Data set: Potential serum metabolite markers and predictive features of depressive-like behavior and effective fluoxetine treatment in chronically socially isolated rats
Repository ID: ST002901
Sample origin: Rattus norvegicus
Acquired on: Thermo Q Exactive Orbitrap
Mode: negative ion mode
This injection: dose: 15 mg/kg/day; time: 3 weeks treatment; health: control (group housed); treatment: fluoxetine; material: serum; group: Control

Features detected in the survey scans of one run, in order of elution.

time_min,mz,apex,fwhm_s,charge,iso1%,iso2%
11.08,86.000,2.3e5,23,-,-,-
11.08,130.052,1.3e5,10,-,-,-
11.08,98.950,1.1e5,13,-,-,-
11.08,315.093,1.1e5,16,-,-,-
11.08,66.010,9.8e4,19,-,-,-
11.08,115.922,9.3e4,65,-,-,-
11.08,222.062,8.0e4,10,-,-,-
11.08,89.003,7.3e4,19,-,-,-
11.08,96.010,6.9e4,23,-,-,-
11.08,83.025,6.2e4,29,-,-,-
11.08,171.948,6.1e4,19,-,-,-
11.08,112.042,3.9e4,10,-,-,-
11.08,144.031,3.0e4,16,-,-,-
11.08,118.017,1.6e4,19,-,-,-
11.13,231.932,2.6e5,16,-,-,-
11.13,147.031,2.4e5,23,-,-,-
11.13,89.047,8.1e4,36,-,-,-
11.19,71.014,3.1e5,52,-,-,-
11.19,100.935,3.0e5,62,-,-,-
11.19,387.115,1.7e5,13,-,-,-
11.19,203.018,1.1e5,26,-,-,-
11.24,112.981,5.0e5,32,-,-,-
11.24,112.980,3.8e5,23,-,-,-
11.24,112.996,2.1e5,29,-,-,-
11.24,240.929,8.8e4,13,-,-,-
11.24,89.003,8.0e4,71,-,-,-
11.29,292.987,5.9e5,42,-,-,-
11.29,678.407,5.7e5,10,-,-,-
11.29,88.041,5.7e5,16,-,-,-
11.29,225.000,5.1e5,45,-,-,-
11.29,360.974,4.9e5,45,-,-,-
11.29,428.961,3.6e5,45,-,-,-
11.29,306.919,3.4e5,39,-,-,-
11.29,780.885,2.8e5,20,-,-,-
11.29,104.955,2.7e5,35,-,-,-
11.29,746.888,2.4e5,26,-,-,-
11.29,238.932,2.4e5,29,-,-,-
11.29,79.239,2.1e5,32,-,-,-
11.29,62.241,1.9e5,39,-,-,-
11.29,678.901,1.7e5,29,-,-,-
